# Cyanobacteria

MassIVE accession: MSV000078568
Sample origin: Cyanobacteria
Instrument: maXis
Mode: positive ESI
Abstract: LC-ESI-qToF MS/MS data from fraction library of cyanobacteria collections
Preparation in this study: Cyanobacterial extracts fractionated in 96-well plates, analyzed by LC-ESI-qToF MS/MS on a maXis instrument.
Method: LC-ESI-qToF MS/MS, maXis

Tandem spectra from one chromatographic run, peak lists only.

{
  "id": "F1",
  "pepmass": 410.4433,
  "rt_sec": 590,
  "MZ": [408.311, 396.129, 372.159, 347.292, 340.210, 334.247, 319.832, 309.280, 305.250, 274.264, 273.187, 270.308, 258.050, 235.201, 217.196, 204.061, 189.014, 172.122, 149.133, 139.155, 134.093, 133.101],
  "h": [45.4, 47.7, 45.4, 48.8, 46.5, 59.3, 57.0, 55.8, 47.7, 66.3, 51.2, 45.4, 57.0, 100.0, 50.0, 45.4, 48.8, 52.3, 57.0, 65.1, 52.3, 53.5]
}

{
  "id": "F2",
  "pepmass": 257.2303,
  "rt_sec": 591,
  "MZ": [249.234, 248.233, 247.226, 240.271, 239.147, 230.218, 229.217, 211.206, 176.154, 159.143, 147.116, 135.115, 123.116, 117.090, 103.078],
  "h": [6.3, 6.0, 15.5, 5.8, 7.8, 13.0, 100.0, 7.6, 5.9, 9.1, 5.8, 5.8, 6.9, 7.0, 5.8]
}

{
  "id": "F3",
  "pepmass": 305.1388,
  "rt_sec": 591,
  "MZ": [303.230, 303.183, 303.136, 261.228, 243.217, 239.002, 237.059, 235.994, 225.123, 216.145, 209.194, 175.150, 151.117, 147.082, 145.104, 135.110, 109.100],
  "h": [56.1, 100.0, 56.1, 49.3, 57.5, 60.2, 60.2, 47.9, 61.6, 64.4, 65.8, 57.5, 65.8, 74.0, 82.2, 52.0, 60.2]
}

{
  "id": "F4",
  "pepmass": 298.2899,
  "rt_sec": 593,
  "MZ": [296.156, 283.191, 258.249, 257.246, 255.912, 229.210, 211.002, 206.109, 177.125, 162.047, 159.967, 149.186, 141.157, 103.044],
  "h": [55.0, 100.0, 52.5, 47.5, 48.7, 53.7, 62.5, 61.2, 43.8, 52.5, 72.5, 55.0, 55.0, 68.7]
}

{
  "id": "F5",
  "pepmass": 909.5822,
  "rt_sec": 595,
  "MZ": [770.834, 702.851, 509.227, 507.137, 502.296, 467.310, 467.263, 462.236, 429.210, 405.285, 399.172, 294.942, 280.912, 270.975, 269.151, 265.966, 265.167, 263.159, 226.952, 197.976, 187.117, 124.089],
  "h": [25.0, 40.7, 26.2, 27.3, 24.4, 24.4, 32.6, 26.7, 25.6, 24.4, 29.1, 28.5, 26.7, 26.2, 29.6, 34.9, 29.1, 27.9, 100.0, 30.8, 33.1, 30.2]
}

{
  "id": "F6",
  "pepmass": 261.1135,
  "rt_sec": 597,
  "MZ": [259.297, 259.271, 259.147, 259.115, 259.082, 234.082, 147.111, 112.993],
  "h": [100.0, 38.6, 75.0, 81.3, 43.8, 47.9, 47.9, 49.0]
}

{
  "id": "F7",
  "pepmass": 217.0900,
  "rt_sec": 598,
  "MZ": [215.129, 215.088, 200.141, 175.129, 159.088],
  "h": [100.0, 78.3, 93.5, 93.5, 95.7]
}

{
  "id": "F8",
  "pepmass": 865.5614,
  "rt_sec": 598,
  "MZ": [771.701, 649.409, 633.356, 540.283, 513.316, 480.554, 478.320, 477.319, 471.107, 465.287, 431.249, 413.264, 364.192, 363.251, 327.207, 315.194, 294.945, 275.167, 259.099, 247.144, 226.949, 144.110],
  "h": [68.8, 59.7, 57.1, 57.1, 57.1, 80.6, 63.6, 90.9, 76.6, 61.1, 81.8, 57.1, 65.0, 62.4, 58.5, 71.5, 75.3, 100.0, 59.7, 79.2, 61.1, 70.1]
}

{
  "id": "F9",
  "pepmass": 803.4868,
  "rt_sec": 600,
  "MZ": [416.277, 415.316, 415.269, 414.270, 413.267, 410.472, 302.143, 301.143, 189.019],
  "h": [2.1, 2.0, 6.9, 27.5, 100.0, 3.4, 4.6, 12.5, 2.4]
}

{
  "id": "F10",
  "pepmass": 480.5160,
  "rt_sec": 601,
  "MZ": [478.343, 478.233, 477.329, 414.266, 413.332, 413.267, 364.177, 355.268, 343.226, 305.264, 303.265, 282.078, 257.296, 242.280, 229.274, 228.274, 226.256, 189.019, 183.063, 179.098, 158.970, 116.061],
  "h": [30.9, 16.9, 15.1, 29.4, 16.9, 100.0, 16.2, 20.9, 16.2, 16.2, 17.3, 21.3, 15.4, 18.4, 30.9, 16.9, 14.7, 17.3, 14.3, 16.9, 15.8, 15.1]
}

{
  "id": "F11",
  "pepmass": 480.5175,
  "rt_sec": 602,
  "MZ": [478.768, 477.754, 477.325, 441.298, 414.270, 413.260, 411.234, 400.287, 399.291, 389.351, 311.065, 290.300, 277.300, 242.287, 239.033, 235.133, 225.123, 177.056, 168.082, 155.157, 149.016, 147.039],
  "h": [35.1, 36.5, 34.4, 100.0, 35.1, 69.6, 35.8, 60.8, 79.0, 36.5, 33.8, 35.8, 33.1, 38.5, 38.5, 35.8, 33.8, 38.5, 34.4, 39.9, 32.4, 33.1]
}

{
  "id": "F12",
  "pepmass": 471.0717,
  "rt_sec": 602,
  "MZ": [469.549, 469.386, 469.298, 469.262, 468.544, 468.235, 467.818, 450.324, 439.260, 429.441, 397.166, 336.926, 265.960, 231.072, 215.094, 200.951, 195.994, 178.967, 172.114, 129.989, 128.144, 116.059],
  "h": [29.1, 58.2, 45.5, 45.5, 36.4, 25.5, 30.9, 23.6, 26.7, 26.7, 29.1, 23.6, 81.2, 24.2, 28.5, 24.8, 26.1, 26.7, 100.0, 23.0, 49.7, 29.1]
}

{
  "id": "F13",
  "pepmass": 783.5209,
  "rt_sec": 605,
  "MZ": [414.036, 413.032, 395.078, 394.076, 393.075, 327.010, 301.967, 300.971, 281.014, 276.980, 257.004, 226.825],
  "h": [12.1, 48.6, 2.9, 28.6, 100.0, 2.2, 2.2, 4.1, 2.3, 2.0, 2.2, 2.2]
}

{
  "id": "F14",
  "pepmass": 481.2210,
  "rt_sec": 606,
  "MZ": [478.971, 438.870, 431.410, 414.857, 414.036, 413.736, 413.169, 413.032, 411.102, 351.899, 313.109, 300.970, 254.989, 228.143, 215.953, 188.912, 165.071, 165.028, 149.873, 148.944, 109.042, 101.013],
  "h": [3.5, 3.0, 3.0, 2.7, 21.1, 3.0, 3.2, 100.0, 3.6, 3.3, 3.3, 4.7, 2.7, 3.3, 3.2, 3.0, 3.6, 3.0, 3.4, 3.8, 3.7, 3.8]
}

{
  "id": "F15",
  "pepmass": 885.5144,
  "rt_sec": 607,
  "MZ": [883.308, 611.120, 609.100, 608.093, 591.093, 559.067, 549.087, 548.084, 498.749, 498.113, 497.160, 496.161, 495.427, 495.159, 494.423, 430.787, 429.116, 414.151, 413.149, 301.057, 268.883, 226.890],
  "h": [4.7, 2.7, 9.4, 6.3, 2.7, 3.9, 3.6, 2.8, 2.7, 6.9, 9.0, 30.6, 4.5, 100.0, 13.0, 4.4, 7.3, 11.5, 44.5, 4.9, 2.9, 7.7]
}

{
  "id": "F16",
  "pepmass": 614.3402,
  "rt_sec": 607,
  "MZ": [612.700, 458.985, 456.987, 429.124, 428.130, 420.124, 419.126, 372.078, 344.889, 336.924, 333.106, 328.882, 326.886, 318.918, 316.032, 302.909, 300.915, 264.981, 262.980, 250.968, 234.961, 226.887],
  "h": [35.7, 31.4, 39.7, 48.4, 44.1, 32.6, 38.1, 37.7, 37.7, 36.9, 30.6, 30.2, 67.9, 43.7, 33.7, 49.6, 65.1, 31.4, 55.6, 47.2, 39.7, 100.0]
}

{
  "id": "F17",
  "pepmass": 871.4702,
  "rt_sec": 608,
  "MZ": [804.543, 803.542, 482.257, 481.551, 481.252, 480.550, 415.272, 414.269, 413.267, 301.142],
  "h": [2.7, 4.1, 3.5, 3.9, 14.5, 8.8, 4.0, 28.4, 100.0, 3.7]
}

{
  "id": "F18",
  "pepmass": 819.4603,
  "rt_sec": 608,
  "MZ": [817.644, 432.241, 431.238, 430.909, 430.243, 429.240, 427.286, 413.261, 362.923, 301.133, 275.189, 226.955, 158.965, 147.007],
  "h": [2.2, 4.8, 15.1, 5.9, 29.0, 100.0, 3.0, 4.3, 2.3, 3.0, 2.1, 5.3, 5.2, 2.0]
}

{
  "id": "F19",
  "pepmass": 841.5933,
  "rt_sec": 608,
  "MZ": [706.934, 702.863, 456.317, 455.307, 455.277, 455.211, 452.382, 451.377, 430.920, 414.270, 413.264, 375.282, 362.927, 347.254, 329.144, 301.140, 261.148, 226.954, 226.902, 201.166, 199.151, 158.960],
  "h": [5.7, 7.8, 8.8, 16.9, 16.8, 29.4, 16.1, 54.7, 6.1, 22.2, 100.0, 13.6, 8.7, 5.7, 6.2, 23.9, 6.7, 30.3, 5.6, 6.5, 6.8, 8.5]
}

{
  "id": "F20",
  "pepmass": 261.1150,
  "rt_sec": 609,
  "MZ": [259.284, 259.180, 259.104, 245.229, 151.183, 149.135, 123.109, 117.012],
  "h": [35.3, 60.8, 39.2, 100.0, 38.2, 39.2, 38.2, 40.2]
}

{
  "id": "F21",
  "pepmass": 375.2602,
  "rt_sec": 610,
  "MZ": [373.259, 373.201, 373.110, 358.194, 305.138, 284.810, 270.700, 233.175, 226.959, 187.032, 107.093],
  "h": [100.0, 59.7, 73.1, 52.2, 52.2, 55.2, 52.2, 80.6, 68.7, 71.6, 61.2]
}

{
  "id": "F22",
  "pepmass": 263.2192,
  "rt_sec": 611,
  "MZ": [261.129, 249.131, 246.232, 245.228, 245.190, 221.202, 219.045, 218.956, 204.177, 189.163, 179.177, 179.148, 165.162, 152.153, 149.139, 147.113, 135.120, 135.004, 134.099, 129.987, 121.102, 104.910],
  "h": [100.0, 4.8, 5.5, 15.2, 5.3, 7.0, 5.7, 5.5, 4.9, 6.7, 4.9, 5.9, 9.0, 5.5, 5.9, 5.4, 6.6, 4.9, 4.9, 4.9, 9.5, 6.4]
}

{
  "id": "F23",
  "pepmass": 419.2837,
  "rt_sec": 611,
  "MZ": [417.309, 417.254, 417.144, 416.434, 416.325, 416.275, 416.231, 416.187, 413.706, 380.320, 371.264, 361.292, 359.289, 340.275, 337.148, 281.910, 226.968, 216.921, 209.047, 167.046, 157.106, 149.023],
  "h": [43.5, 33.3, 31.5, 34.2, 36.1, 52.8, 44.4, 48.2, 36.1, 43.5, 43.5, 32.4, 35.2, 42.6, 55.5, 36.1, 46.3, 39.8, 38.9, 43.5, 36.1, 100.0]
}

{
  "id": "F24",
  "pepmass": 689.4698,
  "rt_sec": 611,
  "MZ": [687.618, 687.449, 687.398, 686.949, 686.521, 686.453, 685.617, 685.468, 641.331, 631.504, 480.065, 413.295, 362.928, 315.197, 301.068, 298.340, 295.098, 270.975, 259.133, 226.945, 200.952, 149.060],
  "h": [32.6, 51.5, 86.9, 37.0, 33.3, 44.9, 48.5, 38.4, 34.8, 35.5, 39.1, 45.7, 50.7, 39.1, 34.1, 34.1, 30.4, 39.1, 31.1, 100.0, 40.6, 30.4]
}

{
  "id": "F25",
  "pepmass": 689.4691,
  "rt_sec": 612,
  "MZ": [687.522, 687.391, 686.726, 686.439, 619.452, 553.881, 544.401, 489.888, 488.889, 486.898, 469.242, 441.342, 413.266, 335.124, 305.176, 298.285, 227.064, 226.953, 216.921, 189.098, 158.965, 151.041],
  "h": [67.0, 80.2, 47.3, 90.1, 50.5, 57.1, 49.5, 46.2, 48.3, 67.0, 57.1, 48.3, 100.0, 52.7, 55.0, 48.3, 61.5, 94.5, 52.7, 49.5, 57.1, 50.5]
}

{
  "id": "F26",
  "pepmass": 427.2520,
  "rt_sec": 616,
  "MZ": [425.490, 425.335, 425.252, 425.210, 425.166, 424.485, 386.228, 385.237, 361.213, 343.258, 342.153, 317.997, 294.932, 285.190, 227.186, 227.073, 226.952, 203.141, 158.961, 156.984, 150.133, 136.081],
  "h": [35.9, 12.6, 20.5, 11.7, 11.5, 35.9, 15.4, 19.6, 10.6, 10.3, 10.1, 9.9, 12.3, 9.9, 13.7, 11.0, 100.0, 9.9, 11.2, 9.7, 10.8, 10.3]
}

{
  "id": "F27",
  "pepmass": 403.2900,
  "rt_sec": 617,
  "MZ": [401.350, 401.289, 401.220, 363.265, 361.235, 349.185, 337.133, 331.205, 330.728, 321.994, 302.284, 283.259, 247.216, 240.203, 226.956, 202.042, 184.892, 177.114, 165.095, 158.960, 135.112, 125.131],
  "h": [45.0, 88.7, 55.0, 47.5, 52.5, 58.7, 61.3, 55.0, 51.2, 56.2, 51.2, 73.8, 51.2, 48.8, 100.0, 52.5, 88.7, 51.2, 55.0, 46.2, 50.0, 51.2]
}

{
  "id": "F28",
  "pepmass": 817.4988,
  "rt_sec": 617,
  "MZ": [815.503, 814.586, 787.827, 541.374, 505.372, 429.249, 428.282, 427.281, 425.352, 425.273, 414.266, 413.354, 413.264, 401.305, 302.136, 301.143, 288.931, 238.169, 234.048, 225.188, 171.009, 135.001],
  "h": [29.8, 9.8, 8.6, 8.5, 8.8, 11.2, 31.0, 79.7, 9.6, 9.0, 44.5, 8.6, 100.0, 8.5, 16.2, 14.4, 9.1, 8.8, 13.2, 8.5, 8.6, 9.0]
}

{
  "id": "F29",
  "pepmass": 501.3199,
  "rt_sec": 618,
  "MZ": [499.350, 498.451, 445.339, 430.916, 362.927, 346.239, 345.232, 321.845, 315.193, 304.196, 303.202, 294.941, 275.167, 229.085, 226.952, 222.056, 219.098, 207.133, 176.020, 158.962, 148.016, 132.989],
  "h": [34.1, 35.8, 29.0, 30.1, 78.4, 38.6, 43.7, 39.2, 99.4, 55.6, 58.5, 46.6, 73.3, 28.4, 100.0, 29.0, 28.4, 29.0, 29.5, 50.0, 45.4, 36.3]
}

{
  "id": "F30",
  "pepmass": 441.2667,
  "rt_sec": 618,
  "MZ": [439.279, 439.242, 438.328, 438.241, 419.314, 399.339, 399.212, 385.353, 371.172, 341.297, 315.164, 306.891, 275.114, 213.120, 211.173, 203.181, 191.106, 165.095, 158.962, 123.121, 109.098, 108.094],
  "h": [100.0, 72.4, 40.0, 96.2, 38.1, 59.1, 40.9, 37.1, 57.1, 37.1, 39.1, 40.9, 44.8, 43.8, 42.9, 39.1, 43.8, 48.6, 39.1, 57.1, 41.9, 40.0]
}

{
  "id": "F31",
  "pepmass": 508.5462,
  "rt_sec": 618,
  "MZ": [506.564, 505.351, 497.412, 495.090, 491.489, 471.096, 470.334, 437.352, 419.803, 413.322, 399.343, 385.174, 371.163, 311.925, 279.138, 270.301, 243.942, 164.029, 150.033, 133.982, 113.129, 109.102],
  "h": [100.0, 77.0, 37.6, 51.3, 46.2, 50.4, 40.2, 43.6, 36.7, 41.9, 40.2, 46.2, 44.5, 42.7, 44.5, 46.2, 37.6, 39.3, 41.9, 47.9, 36.7, 35.9]
}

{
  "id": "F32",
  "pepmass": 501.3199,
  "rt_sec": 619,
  "MZ": [499.332, 498.326, 459.326, 437.240, 433.317, 432.265, 430.916, 362.928, 354.236, 315.190, 301.210, 294.936, 276.165, 275.159, 262.153, 226.952, 184.888, 163.036, 159.120, 158.969, 149.024, 148.014],
  "h": [41.2, 16.3, 27.6, 13.8, 16.3, 14.4, 28.7, 28.7, 15.2, 69.9, 14.4, 15.7, 24.3, 67.4, 14.9, 100.0, 15.5, 14.6, 18.0, 25.4, 14.6, 22.9]
}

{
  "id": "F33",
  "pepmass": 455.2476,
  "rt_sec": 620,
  "MZ": [453.487, 453.323, 453.282, 453.220, 452.966, 452.481, 415.283, 414.268, 413.263, 386.181, 365.291, 329.145, 323.123, 320.856, 305.166, 283.177, 241.218, 241.039, 207.855, 195.009, 189.016, 136.920],
  "h": [16.7, 6.9, 6.9, 13.4, 6.9, 16.7, 21.8, 24.0, 100.0, 6.2, 8.6, 6.6, 6.8, 6.9, 6.5, 7.2, 8.0, 8.3, 6.0, 6.8, 6.3, 8.1]
}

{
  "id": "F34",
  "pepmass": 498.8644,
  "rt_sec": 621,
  "MZ": [497.355, 497.293, 497.256, 496.553, 496.334, 495.820, 495.567, 457.113, 455.316, 455.122, 452.484, 430.914, 397.221, 383.402, 362.924, 294.938, 275.163, 227.951, 226.951, 220.114, 133.089, 94.069],
  "h": [27.1, 9.7, 16.1, 11.9, 12.6, 7.8, 10.2, 16.1, 8.5, 8.9, 9.7, 18.0, 9.7, 7.8, 24.0, 9.9, 16.3, 10.7, 100.0, 8.1, 8.5, 8.5]
}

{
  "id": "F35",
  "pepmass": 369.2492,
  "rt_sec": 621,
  "MZ": [367.289, 367.175, 352.306, 338.764, 331.114, 328.253, 324.329, 312.279, 311.123, 273.255, 252.872, 210.996, 203.898, 200.230, 188.985, 184.889, 175.951, 175.081, 171.032, 162.995, 104.043],
  "h": [78.3, 80.0, 70.0, 68.3, 70.0, 76.7, 65.0, 58.3, 68.3, 75.0, 100.0, 70.0, 68.3, 73.4, 70.0, 66.7, 70.0, 80.0, 63.3, 70.0, 65.0]
}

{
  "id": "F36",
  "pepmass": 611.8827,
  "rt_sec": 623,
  "MZ": [608.747, 608.420, 603.459, 600.408, 598.411, 577.394, 563.378, 549.645, 521.574, 474.950, 474.918, 465.307, 459.331, 404.918, 331.193, 328.207, 288.198, 255.231, 243.939, 174.156, 159.959, 158.964],
  "h": [72.9, 77.0, 58.1, 66.2, 59.4, 63.5, 60.8, 79.7, 59.4, 87.9, 62.1, 67.5, 60.8, 100.0, 58.1, 58.1, 70.2, 79.7, 59.4, 67.5, 58.1, 71.6]
}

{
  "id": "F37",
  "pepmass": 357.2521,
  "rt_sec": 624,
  "MZ": [355.283, 355.254, 355.188, 355.136, 343.203, 341.300, 332.163, 315.150, 314.187, 311.830, 311.174, 288.949, 285.281, 270.271, 239.165, 238.163, 195.963, 187.065, 151.041, 150.092, 136.114, 134.102],
  "h": [53.5, 97.2, 66.2, 64.8, 50.7, 45.1, 54.9, 52.1, 97.2, 56.4, 100.0, 54.9, 60.6, 56.4, 80.3, 69.0, 53.5, 53.5, 62.0, 62.0, 53.5, 84.5]
}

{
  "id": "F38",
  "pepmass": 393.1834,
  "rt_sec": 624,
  "MZ": [391.332, 391.293, 391.196, 390.098, 338.150, 327.217, 325.234, 265.958, 235.839, 191.021, 187.114, 168.041, 167.032, 150.025, 149.023, 119.086],
  "h": [15.7, 20.8, 30.1, 20.4, 24.1, 18.1, 28.7, 23.6, 22.2, 18.1, 25.5, 19.0, 32.9, 34.3, 100.0, 22.7]
}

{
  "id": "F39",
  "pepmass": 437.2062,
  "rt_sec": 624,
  "MZ": [435.315, 435.254, 435.021, 434.351, 434.284, 418.427, 415.814, 399.347, 388.869, 369.233, 357.153, 355.215, 352.125, 320.857, 303.264, 252.104, 243.200, 235.100, 172.130, 167.041, 150.026, 149.028],
  "h": [67.2, 72.1, 65.6, 54.1, 65.6, 67.2, 68.8, 100.0, 100.0, 85.2, 67.2, 57.4, 85.2, 72.1, 72.1, 85.2, 59.0, 65.6, 86.9, 65.6, 70.5, 91.8]
}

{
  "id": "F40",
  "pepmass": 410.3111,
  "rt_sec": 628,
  "MZ": [408.253, 376.274, 343.122, 333.058, 327.195, 301.137, 297.156, 294.729, 291.242, 264.225, 245.072, 187.052, 144.938, 129.986],
  "h": [43.6, 20.0, 27.9, 30.0, 28.6, 100.0, 27.1, 28.6, 26.4, 40.7, 36.4, 27.9, 29.3, 41.4]
}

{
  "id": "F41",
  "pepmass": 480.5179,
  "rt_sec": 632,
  "MZ": [478.849, 478.188, 477.953, 477.094, 442.182, 441.418, 441.174, 439.153, 432.718, 411.081, 398.951, 397.058, 331.242, 311.053, 289.208, 275.135, 256.229, 167.946, 156.029, 150.088, 147.077, 91.032],
  "h": [6.1, 7.6, 6.1, 6.0, 16.0, 9.3, 100.0, 9.9, 6.1, 6.5, 7.2, 6.3, 6.0, 6.5, 6.8, 6.0, 10.6, 11.5, 6.0, 7.1, 6.7, 7.1]
}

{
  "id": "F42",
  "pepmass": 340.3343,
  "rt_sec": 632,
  "MZ": [338.153, 327.084, 297.065, 285.186, 269.792, 267.191, 259.845, 196.058, 147.040],
  "h": [97.9, 100.0, 94.0, 86.0, 84.0, 82.0, 96.0, 86.0, 72.0]
}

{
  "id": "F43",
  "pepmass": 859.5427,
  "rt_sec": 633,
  "MZ": [856.329, 719.648, 681.263, 499.683, 470.964, 449.175, 444.189, 443.180, 442.176, 441.243, 441.173, 440.194, 375.051, 373.197, 364.829, 347.097, 237.059, 233.012, 226.885, 203.123, 148.079, 133.036],
  "h": [6.2, 9.9, 6.5, 5.5, 8.6, 8.9, 5.6, 9.6, 32.1, 6.8, 100.0, 7.2, 5.5, 5.6, 6.5, 5.5, 5.8, 6.4, 7.9, 6.3, 5.4, 6.8]
}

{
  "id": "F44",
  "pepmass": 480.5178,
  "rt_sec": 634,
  "MZ": [447.142, 443.184, 442.177, 441.174, 441.109, 433.165, 413.153, 402.208, 393.085, 345.143, 283.111, 270.235, 257.194, 252.083, 251.875, 243.218, 173.032, 170.959, 162.957, 149.093, 149.057, 141.091],
  "h": [5.2, 6.0, 38.0, 100.0, 4.7, 4.5, 9.4, 6.4, 4.6, 6.3, 7.4, 9.4, 4.6, 4.4, 6.2, 4.6, 7.0, 5.6, 5.3, 5.5, 6.2, 6.1]
}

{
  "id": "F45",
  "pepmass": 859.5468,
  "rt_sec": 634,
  "MZ": [857.341, 584.836, 495.193, 470.972, 461.199, 457.124, 447.774, 443.177, 442.179, 441.173, 439.089, 366.084, 362.829, 316.084, 315.070, 311.099, 298.844, 294.848, 226.889, 189.039, 188.968, 163.094],
  "h": [7.2, 4.8, 4.9, 6.8, 5.6, 6.9, 6.8, 6.2, 23.0, 100.0, 4.9, 4.9, 9.0, 5.2, 16.7, 6.4, 5.6, 5.7, 10.8, 4.9, 5.8, 6.1]
}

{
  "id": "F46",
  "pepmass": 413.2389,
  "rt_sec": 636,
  "MZ": [411.298, 411.266, 397.368, 371.170, 370.206, 370.095, 366.362, 356.306, 349.299, 349.102, 315.155, 304.235, 298.835, 233.926, 184.178, 159.095, 149.128, 144.095, 135.022, 131.084, 121.060, 116.054],
  "h": [69.0, 100.0, 44.8, 64.4, 48.3, 43.7, 52.9, 49.4, 56.4, 43.7, 47.1, 43.7, 56.4, 46.0, 64.4, 81.6, 46.0, 48.3, 47.1, 56.4, 60.9, 54.0]
}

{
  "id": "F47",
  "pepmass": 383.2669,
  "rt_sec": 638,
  "MZ": [381.233, 381.187, 381.107, 370.098, 341.879, 340.968, 338.237, 325.245, 319.096, 318.155, 305.083, 301.162, 287.047, 255.000, 215.000, 194.837, 181.019, 172.067, 158.919, 140.102, 133.054, 111.102],
  "h": [85.8, 100.0, 65.2, 28.4, 29.1, 28.4, 30.5, 27.7, 29.1, 28.4, 41.9, 29.1, 27.7, 29.8, 26.9, 37.6, 29.1, 31.9, 31.9, 33.3, 39.0, 41.9]
}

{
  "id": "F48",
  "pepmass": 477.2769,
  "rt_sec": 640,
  "MZ": [475.338, 475.192, 474.971, 459.149, 441.651, 441.177, 437.135, 420.111, 415.139, 413.152, 373.108, 337.062, 327.138, 265.120, 254.216, 237.077, 231.109, 197.067, 155.095, 135.069, 134.054, 123.052],
  "h": [82.3, 83.9, 96.8, 71.0, 100.0, 82.3, 74.2, 71.0, 85.5, 67.7, 82.3, 87.1, 69.4, 66.2, 72.6, 66.2, 71.0, 66.2, 66.2, 74.2, 72.6, 72.6]
}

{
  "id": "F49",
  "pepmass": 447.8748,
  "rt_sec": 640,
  "MZ": [446.301, 446.205, 445.202, 445.138, 433.288, 381.189, 313.094, 293.084, 287.152, 275.086, 269.150, 226.893, 199.094, 187.096, 165.086, 158.915, 147.076, 141.126, 140.979, 123.082, 109.073, 97.079],
  "h": [24.5, 55.3, 100.0, 11.9, 10.7, 20.7, 10.5, 11.9, 51.3, 15.3, 40.0, 18.1, 21.5, 16.1, 20.3, 12.7, 10.5, 10.3, 17.3, 29.4, 10.3, 11.5]
}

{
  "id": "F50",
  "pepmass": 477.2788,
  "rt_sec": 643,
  "MZ": [475.526, 475.125, 474.830, 474.089, 473.841, 459.015, 443.385, 435.073, 421.070, 413.041, 376.418, 336.963, 306.729, 279.119, 271.863, 271.826, 250.156, 245.989, 228.151, 217.006, 166.939, 133.012],
  "h": [45.3, 52.8, 84.9, 36.8, 100.0, 48.1, 38.7, 45.3, 35.8, 41.5, 46.2, 41.5, 40.6, 49.1, 36.8, 43.4, 37.7, 35.8, 45.3, 35.8, 52.8, 37.7]
}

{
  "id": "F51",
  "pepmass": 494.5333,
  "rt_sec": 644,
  "MZ": [493.012, 492.411, 492.146, 490.947, 485.703, 455.180, 436.375, 428.021, 426.003, 425.008, 366.083, 347.192, 344.780, 289.136, 288.838, 270.235, 261.074, 242.218, 226.886, 187.987, 159.924, 158.920],
  "h": [42.7, 67.3, 64.6, 41.8, 42.7, 79.1, 40.0, 50.0, 38.2, 40.0, 47.3, 43.6, 46.4, 42.7, 73.7, 69.1, 41.8, 51.8, 100.0, 48.2, 40.9, 37.3]
}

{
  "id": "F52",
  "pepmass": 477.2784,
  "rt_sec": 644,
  "MZ": [475.226, 475.169, 474.979, 474.953, 474.183, 443.216, 441.174, 440.235, 433.955, 415.707, 349.089, 339.078, 306.812, 274.083, 270.896, 249.041, 177.040, 172.066, 163.068, 137.090, 134.970, 107.933],
  "h": [51.7, 75.8, 56.0, 70.7, 50.8, 36.2, 100.0, 38.8, 67.2, 44.0, 32.8, 54.3, 37.1, 45.7, 69.8, 32.8, 43.1, 54.3, 38.8, 50.0, 39.7, 37.1]
}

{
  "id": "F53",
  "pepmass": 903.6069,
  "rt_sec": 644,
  "MZ": [901.384, 770.639, 687.303, 662.119, 600.666, 598.163, 566.726, 498.762, 485.218, 483.209, 481.414, 481.182, 480.430, 442.177, 441.173, 430.797, 372.370, 288.052, 265.065, 229.205, 226.887, 123.085],
  "h": [8.6, 6.8, 7.7, 6.7, 6.6, 7.3, 7.5, 8.9, 12.1, 6.6, 7.9, 8.0, 13.3, 23.1, 100.0, 10.2, 6.8, 6.3, 6.4, 8.0, 30.2, 7.6]
}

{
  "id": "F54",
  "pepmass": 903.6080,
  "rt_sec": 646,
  "MZ": [899.558, 770.639, 702.676, 634.698, 530.711, 494.421, 485.219, 484.201, 483.212, 481.488, 481.412, 442.179, 441.170, 430.785, 417.091, 360.796, 323.164, 315.069, 232.919, 226.887, 193.100, 134.970],
  "h": [12.9, 18.2, 12.9, 16.0, 9.1, 10.8, 11.2, 9.1, 12.5, 9.7, 13.2, 31.3, 100.0, 13.4, 13.4, 11.2, 11.9, 11.5, 11.5, 48.6, 9.1, 8.9]
}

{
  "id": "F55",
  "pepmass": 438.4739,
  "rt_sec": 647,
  "MZ": [436.233, 433.069, 396.039, 383.153, 371.051, 357.268, 329.074, 317.949, 315.067, 310.218, 304.034, 301.118, 253.050, 252.803, 247.083, 232.915, 216.850, 215.899, 200.979, 149.090, 138.976, 95.058],
  "h": [45.3, 43.3, 48.4, 60.8, 64.9, 51.6, 100.0, 46.4, 67.0, 52.6, 63.9, 53.6, 53.6, 44.3, 49.5, 55.7, 50.5, 41.2, 41.2, 54.6, 50.5, 40.2]
}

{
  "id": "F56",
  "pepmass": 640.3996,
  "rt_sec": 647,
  "MZ": [640.409, 638.788, 638.275, 637.757, 637.285, 637.210, 633.284, 614.577, 613.251, 538.248, 470.985, 441.176, 370.155, 284.185, 283.187, 263.055, 244.103, 239.919, 214.094, 172.041, 159.080, 111.085],
  "h": [100.0, 52.9, 55.5, 47.1, 41.2, 58.8, 57.2, 43.7, 45.4, 47.9, 47.1, 60.5, 41.2, 47.9, 100.0, 42.0, 44.6, 43.7, 53.8, 41.2, 47.9, 42.9]
}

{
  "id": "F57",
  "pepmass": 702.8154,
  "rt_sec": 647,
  "MZ": [701.209, 699.123, 667.207, 634.701, 566.725, 564.237, 563.293, 498.759, 461.197, 430.789, 363.090, 362.825, 328.121, 265.883, 235.064, 227.893, 226.887, 223.964, 215.070, 184.075, 158.918, 147.958],
  "h": [11.3, 13.2, 10.1, 11.1, 21.9, 9.7, 10.7, 11.1, 10.1, 58.3, 9.3, 39.1, 12.1, 15.8, 10.7, 10.1, 100.0, 12.1, 11.7, 11.1, 21.5, 12.8]
}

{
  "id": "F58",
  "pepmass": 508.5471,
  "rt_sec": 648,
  "MZ": [506.417, 505.209, 505.151, 470.207, 470.090, 443.756, 442.178, 441.174, 439.013, 410.120, 371.046, 367.191, 343.034, 338.284, 306.808, 305.896, 284.252, 271.250, 254.208, 238.958, 184.839, 183.126],
  "h": [15.9, 30.9, 16.9, 18.3, 16.6, 15.6, 30.2, 100.0, 19.3, 17.9, 15.3, 14.3, 15.6, 17.3, 24.2, 15.9, 14.6, 14.3, 15.0, 16.6, 14.3, 16.6]
}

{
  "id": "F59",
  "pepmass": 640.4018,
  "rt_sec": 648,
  "MZ": [638.802, 637.779, 637.264, 620.261, 569.222, 569.156, 470.958, 441.163, 413.131, 411.116, 405.084, 366.973, 362.820, 312.211, 301.148, 283.178, 272.120, 255.162, 226.882, 219.898, 179.014, 90.947],
  "h": [81.5, 100.0, 85.2, 61.7, 67.9, 96.3, 81.5, 74.1, 61.7, 67.9, 60.5, 69.1, 64.2, 71.6, 81.5, 82.7, 64.2, 63.0, 96.3, 63.0, 61.7, 60.5]
}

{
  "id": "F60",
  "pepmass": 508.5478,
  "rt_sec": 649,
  "MZ": [507.039, 506.281, 506.033, 505.027, 501.048, 492.268, 470.841, 467.947, 466.069, 465.086, 444.054, 443.057, 442.057, 441.046, 438.896, 327.013, 309.945, 304.073, 270.169, 226.817, 221.995, 216.813],
  "h": [57.6, 18.8, 12.3, 20.3, 10.4, 18.6, 13.8, 11.2, 16.0, 9.5, 10.4, 14.3, 21.8, 100.0, 13.4, 10.1, 9.5, 11.0, 12.7, 15.8, 10.1, 13.6]
}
